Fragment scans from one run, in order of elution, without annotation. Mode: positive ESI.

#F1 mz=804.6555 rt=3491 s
91.0545 3
93.0703 3
95.0859 5
104.1073 3
109.1009 2
121.1012 2
131.0855 3
147.0827 2
184.0730 100
185.0767 8
186.0786 3
198.0870 4
294.3129 3
308.7515 3
329.0338 2
359.2602 5
362.0669 2
387.2891 13
392.2935 4
401.2851 2
413.3026 14
707.2233 2

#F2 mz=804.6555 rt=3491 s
184.0395 19
239.2193 10
284.2942 5
359.4278 9
387.4352 12
392.3467 63
410.7042 17
413.4018 40
418.3181 100
422.2864 7
446.4022 41
492.4311 4
504.4062 7
610.6519 12
621.4915 11
706.6754 8
761.3846 15
786.7352 38
802.7095 15

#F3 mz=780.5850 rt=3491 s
498.3573 32
700.7909 21
721.6228 100
762.9261 17
775.6444 29

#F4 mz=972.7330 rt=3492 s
109.1015 6
115.8383 5
184.0730 38
193.7726 5
250.2528 13
251.2552 13
262.2528 100
263.2564 81
264.2703 51
277.8314 6
281.2665 8
282.2781 9
428.3966 5
563.1683 5
619.1264 6
630.6285 6

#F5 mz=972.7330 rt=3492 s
283.0369 4
368.0636 3
384.4303 5
426.4390 3
548.2716 4
572.4484 3
584.7750 2
617.7432 5
618.7404 2
628.6174 29
629.6843 71
630.6508 100
631.5961 4
632.7615 17
636.0248 2
646.6954 25
647.7560 52
648.6743 74
649.5232 3
716.8033 2
780.7166 2
789.6913 5
790.6265 4
792.6932 6
809.7091 20
810.7457 48
856.3699 3
909.9510 3
914.5393 3
915.6550 2
930.6173 3

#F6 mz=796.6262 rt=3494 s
184.0416 100
528.3862 5
655.5839 31
736.7026 3
737.5979 22

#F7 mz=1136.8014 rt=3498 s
311.2692 36
341.0868 16
354.8931 9
380.0763 10
410.3976 20
467.2067 22
478.5114 17
499.3479 32
505.3277 16
513.1845 20
534.2240 53
599.9352 40
632.6443 42
648.8145 25
650.5850 7
676.8565 21
758.7461 10
764.2919 100
765.6172 15
776.7284 6
788.6362 32
803.9592 17
826.2211 44
849.6224 16
850.3951 47
852.6925 26
950.1244 26
975.0104 43
1025.8864 16
1038.8698 10
1054.6542 45
1082.5697 15
1092.0947 49
1118.8433 70

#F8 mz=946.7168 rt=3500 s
264.3004 3
364.1057 2
545.4332 3
596.6660 4
604.7858 25
617.6997 4
622.4729 3
639.6341 5
663.4719 4
704.5350 6
763.5404 12
768.9207 5
849.6715 7
864.5752 3
876.1414 7
886.9938 4
887.7885 8
902.9973 5
920.7524 3
928.2401 11
928.8771 100
929.5725 3
946.7042 35

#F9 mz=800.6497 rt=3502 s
168.1386 10
184.0497 100
185.1971 11
186.0887 8
409.3177 8
414.3101 10
462.2869 5
474.2002 7
489.4318 2
504.3220 8
507.3265 4
516.6771 8
535.3889 5
536.6973 7
544.9373 5
589.5925 3
659.7498 63
677.7433 10
741.5983 22
757.6538 59
758.3640 4
764.1201 4
769.8153 7
770.7548 16
790.1124 8

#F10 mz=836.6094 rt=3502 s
95.0858 2
146.9818 100
184.0732 67
265.2515 2
467.2533 4
631.5657 42
653.5472 78
777.5405 20
836.6129 8

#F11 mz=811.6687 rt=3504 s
184.0471 39
186.0808 7
283.3533 4
393.2684 4
468.3565 10
472.7735 5
504.5434 3
518.4926 4
522.4844 3
530.6157 5
532.5593 3
534.6415 2
556.6214 4
567.5434 6
570.9808 3
606.2703 4
607.2239 3
628.7725 5
629.6295 23
631.6213 6
632.6644 25
644.6431 6
650.5812 3
689.7549 5
752.8120 23
753.6445 100
754.3925 5
757.1763 7
768.6180 2
769.6069 8
798.8903 5
804.1423 5

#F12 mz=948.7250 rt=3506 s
604.6974 4
605.7217 10
606.7153 12
623.6824 4
624.7238 5
754.7114 3
786.2883 2
825.7450 2
888.7963 5
930.7263 100
931.7498 7

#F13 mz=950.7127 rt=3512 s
347.3046 6
406.7240 10
530.4813 7
548.6013 15
552.5958 11
572.4395 7
579.7272 13
586.5203 7
613.0444 12
614.5245 11
641.7586 8
646.4401 11
666.4088 33
695.5642 16
712.7518 18
768.5327 7
809.6744 16
810.9547 6
822.3782 29
827.6456 100
836.6957 6
858.1320 7
873.8119 20
876.0515 17
883.1434 17
891.0627 9
891.7617 41
892.8098 24
903.8099 16
909.0326 12
910.1332 7
918.5969 15
922.5884 7
931.8705 30
932.7251 81
933.6147 72

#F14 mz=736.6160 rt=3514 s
124.9998 3
146.9817 5
184.0730 100
185.0767 23
186.0774 9
266.2838 4
294.3154 17

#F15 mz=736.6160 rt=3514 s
184.1194 6
185.1119 5
266.2526 11
363.1763 3
431.2238 3
584.4625 4
589.6898 13
590.6279 49
611.4124 18
612.5111 100
613.6426 4
638.6871 4
724.9552 3

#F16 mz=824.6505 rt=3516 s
183.9754 100
184.9900 17
186.1163 4
485.7709 3
492.4273 3
504.3860 5
506.4328 3
589.4416 3
617.6874 4
641.5234 13
683.6370 9
765.5319 61
773.9053 3
806.6528 7

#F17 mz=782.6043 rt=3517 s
577.7047 2
599.4951 16
602.5710 3
620.7203 9
722.8596 5
723.6138 100
724.3621 4
738.7186 3
755.0554 3
764.8125 9
769.5587 2

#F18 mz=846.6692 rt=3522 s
184.0843 6
399.2255 6
482.2874 3
483.5726 3
491.5527 6
510.5197 3
532.2791 5
537.7042 6
548.3844 3
552.5765 3
592.5187 5
641.9204 4
658.4100 4
662.5485 3
705.7043 8
722.6030 2
732.6527 2
748.6642 11
759.5602 3
765.3313 6
787.6522 100
803.7117 14
806.3911 4

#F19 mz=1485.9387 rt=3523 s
512.4512 34
640.6429 35
686.6364 33
692.8541 57
697.3877 27
705.8009 49
714.6352 60
716.8792 20
721.6250 85
732.6458 28
762.7372 35
763.7104 64
778.8025 49
784.7697 49
826.5658 47
861.4689 37
907.7439 83
913.9722 43
929.9288 9
935.6097 71
1059.9160 97
1120.8682 100
1126.6560 96
1147.5743 21
1363.4590 73
1371.1212 99
1414.7668 78
1425.1880 34
1428.0026 63
1433.3384 86
1467.7537 59

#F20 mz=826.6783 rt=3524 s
184.0633 22
193.0758 4
381.1637 4
505.3069 3
527.1317 2
542.7781 4
643.6462 5
683.5653 2
726.8154 4
729.4916 2
738.9886 3
767.5918 100
768.3502 3
783.6168 6
791.9619 8
801.2404 3
808.3821 8
809.5568 6

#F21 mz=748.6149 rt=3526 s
183.9683 100
184.9560 25
186.0535 13
465.4064 3
607.5162 7
625.6260 6
651.6146 5
706.4034 2

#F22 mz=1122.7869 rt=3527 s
407.2344 29
439.3729 10
496.0024 7
517.2069 11
548.2005 25
610.5446 19
618.7925 19
690.7161 11
712.2227 26
714.3019 16
719.7305 14
768.7687 22
772.6472 11
774.8175 6
794.6630 8
808.8197 11
810.6661 5
811.7407 27
812.5594 14
813.4891 7
816.9677 20
825.6564 39
831.4731 15
840.5676 10
993.9917 32
994.8152 55
1059.5704 23
1062.6860 22
1064.9948 21
1087.0842 37
1090.8385 26
1092.2471 49
1104.2592 36
1105.1118 100
1117.3287 19

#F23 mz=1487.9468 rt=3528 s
563.6796 10
575.6306 12
631.5756 16
683.6740 13
691.7678 14
692.6880 23
716.5384 22
718.5917 11
719.6945 18
720.6902 26
722.6652 15
742.8878 39
744.7592 49
746.6771 44
754.5800 13
760.6938 10
765.7467 14
768.6707 100
770.5922 14
772.6818 10
784.4889 11
785.7047 19
794.6570 10
796.7488 14
800.5635 11
810.8094 19
903.6410 12
981.7839 18
1127.8776 12
1130.2471 14
1149.4458 22
1259.0396 10
1267.0514 9
1428.7295 12
1445.5658 13
1469.0154 24

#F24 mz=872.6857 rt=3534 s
183.9874 20
309.7503 10
352.3500 4
464.4295 47
465.5662 6
504.3369 3
505.4283 8
506.5235 5
507.5847 3
547.3776 4
563.6465 18
564.6099 5
566.4886 4
590.3801 7
593.7169 4
604.4977 6
608.7288 4
667.9160 4
687.8020 49
731.9111 14
750.0995 3
758.0446 3
774.3975 3
784.5983 3
786.4424 8
812.2693 18
813.5654 100
814.6781 5
828.3328 3
829.7257 8
834.5479 6
842.6326 4
854.7417 25
855.6469 22
864.1718 5
872.6926 35

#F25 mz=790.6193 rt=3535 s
124.9998 5
184.0730 100
185.0766 31
186.0774 21
187.0804 3

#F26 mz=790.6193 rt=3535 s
184.0104 99
185.1194 40
186.0784 33
187.1892 13
315.3618 15
343.0944 46
345.3503 8
592.4204 3
693.6730 37
732.8411 9
735.4629 14
748.6904 36
759.3535 17
761.6179 46
774.5123 20
790.6199 100

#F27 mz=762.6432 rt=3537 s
184.0275 100
185.0518 15
186.0442 6
294.3633 55
608.8745 3
638.7124 11
719.4393 3

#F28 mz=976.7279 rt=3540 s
229.8843 20
348.2780 6
424.3739 23
439.2589 44
445.3992 43
493.5279 23
549.3679 21
640.8141 52
667.5079 36
718.5195 28
728.3785 23
730.8264 45
749.1936 32
782.0121 31
791.8469 15
836.7010 10
867.6385 26
899.8904 36
903.7301 31
906.6368 22
916.3434 67
919.7412 55
920.6456 100
933.7810 47
947.4845 76
957.8616 89
958.7119 75
961.3685 26

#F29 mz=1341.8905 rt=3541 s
381.4191 13
399.8283 5
497.3360 3
530.1691 3
574.5515 12
577.3765 8
594.6124 11
596.4763 8
724.7064 16
731.7537 3
760.9269 7
765.9071 4
771.4480 5
800.8760 7
813.6130 5
814.4169 8
912.3546 8
958.2435 3
973.6615 7
981.6830 16
1010.0791 3
1017.6738 7
1049.5527 3
1076.5033 3
1113.1544 11
1119.7965 12
1120.8486 20
1138.9098 18
1179.8601 22
1204.5134 5
1253.6483 11
1282.3279 6
1296.4331 12
1313.6611 5
1323.9475 100
1326.0081 15

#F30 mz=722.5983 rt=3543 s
124.9998 5
184.0731 100
185.0767 26
186.0774 10

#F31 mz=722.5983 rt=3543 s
184.0667 100
185.0537 31
207.2017 5
300.2172 3
347.4206 3
398.2521 4
402.3792 12
403.2473 3
441.4574 4
457.2847 3
458.4490 9
483.4998 13
484.5284 9
494.8995 6
535.2996 17
577.6743 38
595.5551 12
598.8553 15
599.5765 27
624.6675 9
659.8779 8
664.2466 3
704.1168 25
705.3274 10
708.3839 13
710.0048 6

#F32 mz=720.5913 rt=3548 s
184.0198 100
281.3138 3
395.2118 4
482.3622 4
537.5943 3
597.8311 2
678.0488 4

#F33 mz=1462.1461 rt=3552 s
339.2626 7
364.2912 17
365.2440 9
366.3617 4
367.2988 10
368.3047 4
392.3222 21
393.4139 11
490.5070 4
571.6469 2
589.6466 12
590.5823 19
591.6473 9
712.6173 3
713.7590 4
718.6024 2
730.6442 63
731.6177 100
732.6273 59
744.5566 3
845.2003 2
953.2323 7
953.9479 13
954.9520 13
981.1172 4
981.9415 10
982.9082 17

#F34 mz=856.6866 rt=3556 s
184.0822 63
186.9403 7
240.1827 5
266.1709 9
308.0322 12
339.2099 15
374.1821 6
412.4674 6
462.3792 7
476.4097 19
490.4888 18
534.2653 5
594.6093 12
600.2810 9
602.6351 14
673.5767 9
688.7869 11
758.6052 11
774.4725 17
795.5513 24
796.5205 37
797.7169 100
798.9658 41
810.5227 7
812.6804 8
838.7161 27
839.5177 7

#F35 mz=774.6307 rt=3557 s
183.9957 100
185.0080 21
186.0392 9
633.6362 2

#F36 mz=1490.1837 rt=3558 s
508.6780 3
572.4293 3
616.8232 3
619.6621 61
621.3322 3
690.6394 3
692.5667 5
717.5021 3
718.6706 46
720.6600 12
730.6377 16
732.4898 12
744.6675 100
745.9501 6
746.5842 75
747.3730 6
758.6956 19
759.6287 8
760.6034 58
770.6061 9
771.6451 4
772.6334 75
774.9819 7
786.5605 14
788.7847 3
798.6703 10
847.8679 5
870.6995 4
927.8036 8
956.7698 3
982.9655 3
1010.8495 11
1066.8771 3
1372.9044 3
1431.0472 10
1472.2197 3

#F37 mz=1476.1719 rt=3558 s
339.3767 3
364.2024 3
367.3547 4
392.2696 7
604.6567 4
605.6331 100
703.7791 2
730.5594 36
732.7544 2
744.7030 7
746.0182 8
746.6840 60
747.7794 3
758.7503 3
772.5834 5
773.6455 2
969.0061 7
996.9608 11
1244.9568 2
1443.9370 3

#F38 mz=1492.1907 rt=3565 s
718.6559 4
719.5657 4
720.6239 49
721.7119 3
732.7022 3
734.6196 8
744.7184 4
745.7220 8
746.6553 100
747.6151 8
748.7455 3
760.6610 20
761.6059 2
772.6870 54
773.6534 5
786.7427 10
805.7246 2
903.7377 6
929.7832 9
955.7339 5
1432.4724 2
1433.2810 6

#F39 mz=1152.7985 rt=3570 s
328.9400 17
379.2418 5
393.1100 5
464.4251 8
494.4799 19
497.3503 6
590.5541 6
651.4478 13
695.3897 6
729.3687 19
746.7842 5
768.6556 21
792.3848 21
794.8859 15
799.8673 22
870.9111 14
895.4736 11
936.6018 16
995.6366 20
1004.0875 6
1024.3933 50
1092.8982 6
1124.9242 7
1127.4883 18
1134.8386 100

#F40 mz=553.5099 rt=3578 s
166.1892 8
221.0101 10
239.2172 8
240.2203 38
297.1727 5
371.1804 23
395.3255 15
431.0641 5
464.7274 9
496.2744 58
497.3433 100
509.2203 9
517.8823 9
535.6940 15

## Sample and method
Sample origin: Homo sapiens
Mass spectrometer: LTQ Orbitrap Velos
Preparation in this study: MPLEx chloroform/methanol extraction of cell monolayers; lipid (organic) phase analysed by LC-MS/MS on an LTQ Orbitrap Velos, positive mode, C18 (HSST3) column.
Extract: MPLEx chloroform/methanol, organic phase (lipids)
Strain: Calu-3
Time: 36 h
Material: cultured lung cells, lipid extract
Treatment: mock infection
Method: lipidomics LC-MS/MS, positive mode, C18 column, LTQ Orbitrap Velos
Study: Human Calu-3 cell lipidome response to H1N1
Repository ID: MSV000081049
